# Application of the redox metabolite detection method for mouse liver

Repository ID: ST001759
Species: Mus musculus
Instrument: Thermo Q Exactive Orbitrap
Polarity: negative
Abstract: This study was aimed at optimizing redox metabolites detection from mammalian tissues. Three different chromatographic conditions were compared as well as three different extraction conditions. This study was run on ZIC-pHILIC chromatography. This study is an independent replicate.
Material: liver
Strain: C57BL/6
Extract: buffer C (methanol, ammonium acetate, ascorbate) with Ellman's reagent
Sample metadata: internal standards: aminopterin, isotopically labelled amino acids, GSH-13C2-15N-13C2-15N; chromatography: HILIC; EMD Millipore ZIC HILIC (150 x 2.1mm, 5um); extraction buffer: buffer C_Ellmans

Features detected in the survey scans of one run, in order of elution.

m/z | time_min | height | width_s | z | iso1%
489.027 | 10.86 | 6.1e4 | 10 | - | -
72.993 | 10.86 | 4.4e4 | 37 | - | -
93.019 | 10.86 | 4.0e4 | 18 | - | -
505.041 | 10.86 | 4.0e4 | 13 | - | -
306.985 | 10.90 | 5.5e5 | 6 | 1 | 18
503.055 | 10.90 | 2.2e5 | 6 | - | -
137.034 | 10.90 | 1.9e5 | 18 | - | -
387.118 | 10.90 | 1.5e5 | 13 | 1 | 9
351.038 | 10.90 | 1.0e5 | 16 | - | -
415.037 | 10.90 | 1.0e5 | 19 | - | -
304.061 | 10.90 | 8.9e4 | 6 | - | -
456.993 | 10.90 | 8.8e4 | 14 | 1 | 20
437.019 | 10.90 | 8.3e4 | 15 | 1 | 15
426.937 | 10.90 | 7.9e4 | 6 | - | -
263.976 | 10.90 | 7.3e4 | 15 | - | -
260.993 | 10.90 | 5.9e4 | 7 | - | -
379.033 | 10.90 | 4.5e4 | 19 | - | -
276.987 | 10.90 | 4.0e4 | 13 | - | -
257.982 | 10.92 | 2.5e5 | 6 | - | -
391.033 | 10.92 | 1.9e5 | 7 | - | -
602.988 | 10.92 | 1.4e5 | 6 | 1 | 29
319.044 | 10.93 | 1.5e5 | 13 | 1 | 15
135.025 | 10.93 | 1.1e5 | 13 | - | -
135.025 | 10.93 | 7.6e4 | 20 | - | -
197.979 | 10.93 | 5.5e4 | 11 | - | -
197.999 | 10.93 | 4.3e4 | 9 | - | -
395.064 | 10.93 | 3.8e4 | 14 | - | -
263.475 | 10.95 | 2.7e5 | 14 | - | -
527.957 | 10.97 | 1.8e5 | 18 | 1 | 28
157.012 | 10.97 | 1.0e5 | 26 | - | -
111.020 | 10.97 | 8.3e4 | 20 | - | -
522.042 | 10.97 | 6.5e4 | 10 | - | -
310.989 | 10.97 | 5.8e4 | 26 | - | -
253.086 | 10.97 | 5.3e4 | 10 | - | -
264.474 | 10.97 | 4.3e4 | 11 | - | -
795.056 | 10.97 | 4.3e4 | 11 | - | -
325.520 | 10.99 | 2.5e5 | 13 | 2 | 21
587.031 | 10.99 | 2.2e5 | 14 | 1 | 18
685.011 | 10.99 | 1.5e5 | 15 | 1 | 23
121.030 | 11.01 | 3.5e5 | 122 | - | -
402.996 | 11.01 | 3.0e5 | 15 | 1 | 11
652.049 | 11.01 | 1.4e5 | 14 | 1 | 17
453.021 | 11.01 | 7.0e4 | 13 | - | -
706.993 | 11.01 | 6.4e4 | 13 | - | -
473.170 | 11.01 | 5.4e4 | 20 | - | -
306.986 | 11.03 | 4.0e5 | 5 | 1 | 15
257.982 | 11.03 | 2.1e5 | 4 | 1 | 12
391.033 | 11.03 | 1.8e5 | 7 | 1 | 14
503.055 | 11.03 | 1.4e5 | 5 | 1 | 20
602.987 | 11.03 | 1.2e5 | 7 | - | -
492.942 | 11.03 | 7.9e4 | 5 | - | -
286.060 | 11.03 | 5.5e4 | 14 | - | -
304.061 | 11.03 | 5.2e4 | 5 | - | -
135.971 | 11.04 | 5.3e5 | 26 | - | -
353.009 | 11.04 | 7.9e4 | 19 | 1 | 14
390.037 | 11.04 | 6.2e4 | 5 | - | -
197.974 | 11.04 | 4.8e4 | 24 | - | -
189.052 | 11.08 | 6.5e4 | 18 | - | -
592.056 | 11.08 | 4.7e4 | 13 | - | -
482.010 | 11.12 | 1.0e5 | 11 | - | -
133.087 | 11.12 | 7.7e4 | 161 | - | -
570.074 | 11.12 | 6.0e4 | 13 | - | -
406.015 | 11.12 | 5.5e4 | 12 | - | -
536.069 | 11.12 | 5.3e4 | 11 | - | -
460.028 | 11.14 | 8.9e4 | 14 | - | -
180.522 | 11.15 | 5.0e5 | 13 | - | -
384.033 | 11.15 | 2.6e5 | 12 | 1 | 13
171.103 | 11.15 | 1.3e5 | 170 | - | -
197.977 | 11.15 | 1.2e5 | 33 | - | -
393.008 | 11.15 | 1.2e5 | 19 | 1 | 9
725.113 | 11.15 | 6.8e4 | 13 | - | -
150.042 | 11.15 | 3.9e4 | 13 | - | -
282.084 | 11.17 | 1.5e5 | 13 | - | -
181.024 | 11.19 | 4.5e4 | 15 | - | -
289.115 | 11.19 | 4.1e4 | 13 | - | -
123.056 | 11.19 | 3.8e4 | 94 | - | -
93.001 | 11.19 | 3.8e4 | 74 | - | -
622.083 | 11.23 | 1.4e5 | 10 | 1 | 26
620.023 | 11.23 | 1.1e5 | 14 | 1 | 18
310.008 | 11.23 | 1.0e5 | 13 | 2 | 41
764.056 | 11.23 | 5.4e4 | 15 | - | -
644.065 | 11.23 | 4.6e4 | 10 | 1 | 28
154.975 | 11.23 | 4.5e4 | 9 | - | -
187.098 | 11.23 | 4.1e4 | 112 | - | -
840.051 | 11.23 | 3.8e4 | 15 | - | -
184.986 | 11.26 | 5.4e5 | 22 | - | -
519.052 | 11.26 | 3.1e5 | 10 | 1 | 13
357.000 | 11.26 | 2.2e5 | 13 | - | -
199.001 | 11.26 | 2.1e5 | 15 | - | -
467.045 | 11.26 | 1.8e5 | 12 | - | -
364.991 | 11.26 | 1.1e5 | 4 | - | -
790.942 | 11.26 | 1.1e5 | 9 | - | -
580.959 | 11.26 | 6.7e4 | 6 | - | -
307.989 | 11.26 | 6.6e4 | 6 | - | -
492.942 | 11.26 | 4.9e4 | 6 | - | -
138.980 | 11.26 | 4.7e4 | 15 | - | -
308.981 | 11.26 | 4.2e4 | 6 | - | -
337.000 | 11.26 | 4.2e4 | 13 | - | -
276.987 | 11.26 | 3.9e4 | 3 | - | -
116.035 | 11.26 | 3.8e4 | 39 | - | -
